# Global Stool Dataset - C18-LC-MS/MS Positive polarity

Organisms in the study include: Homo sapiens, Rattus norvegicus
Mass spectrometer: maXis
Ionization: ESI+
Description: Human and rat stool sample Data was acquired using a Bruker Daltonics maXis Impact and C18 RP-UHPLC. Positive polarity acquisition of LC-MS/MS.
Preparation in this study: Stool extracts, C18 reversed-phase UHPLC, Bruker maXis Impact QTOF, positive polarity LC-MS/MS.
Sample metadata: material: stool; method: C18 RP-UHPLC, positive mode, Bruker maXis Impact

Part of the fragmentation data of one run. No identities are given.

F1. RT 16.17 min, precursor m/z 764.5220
| m/z | rel. int. |
|---|---|
| 158.9643 | 8 |
| 216.9212 | 13 |
| 218.9180 | 9 |
| 226.9512 | 26 |
| 496.3344 | 11 |
| 744.1863 | 8 |
| 744.4169 | 9 |
| 744.8474 | 100 |
| 745.1829 | 86 |
| 745.5105 | 58 |
| 745.8502 | 25 |
| 746.1626 | 9 |
| 746.5086 | 11 |
| 764.5235 | 71 |

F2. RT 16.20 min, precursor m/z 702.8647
| m/z | rel. int. |
|---|---|
| 88.0721 | 2 |
| 128.1630 | 2 |
| 142.9491 | 2 |
| 144.9107 | 2 |
| 158.8682 | 2 |
| 158.9637 | 29 |
| 212.9536 | 2 |
| 226.9511 | 100 |
| 227.9517 | 8 |
| 228.9538 | 2 |
| 294.9377 | 7 |
| 361.2065 | 2 |
| 362.9244 | 16 |
| 430.9166 | 6 |

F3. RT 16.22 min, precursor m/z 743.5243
| m/z | rel. int. |
|---|---|
| 175.1307 | 76 |
| 186.1246 | 81 |
| 226.9512 | 77 |
| 313.2026 | 68 |
| 380.2453 | 62 |
| 409.2653 | 62 |
| 438.2871 | 75 |
| 447.2926 | 67 |
| 467.3111 | 65 |
| 496.3295 | 61 |
| 505.3281 | 88 |
| 583.3978 | 68 |
| 679.4596 | 100 |
| 737.5009 | 59 |

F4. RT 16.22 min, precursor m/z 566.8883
| m/z | rel. int. |
|---|---|
| 90.9757 | 11 |
| 158.9637 | 96 |
| 159.9685 | 12 |
| 205.1052 | 8 |
| 225.1256 | 8 |
| 226.9504 | 100 |
| 227.9531 | 8 |
| 341.1454 | 6 |
| 362.9304 | 7 |
| 404.2088 | 6 |
| 427.8516 | 6 |
| 432.1383 | 6 |
| 437.2856 | 7 |
| 496.8253 | 7 |

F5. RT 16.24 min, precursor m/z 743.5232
| m/z | rel. int. |
|---|---|
| 115.0738 | 63 |
| 117.0902 | 61 |
| 175.1312 | 59 |
| 233.1722 | 74 |
| 313.1953 | 70 |
| 389.2527 | 100 |
| 409.2616 | 70 |
| 438.2911 | 88 |
| 447.2884 | 73 |
| 467.3046 | 61 |
| 525.8430 | 76 |
| 621.4185 | 69 |
| 680.4648 | 68 |
| 737.4929 | 97 |
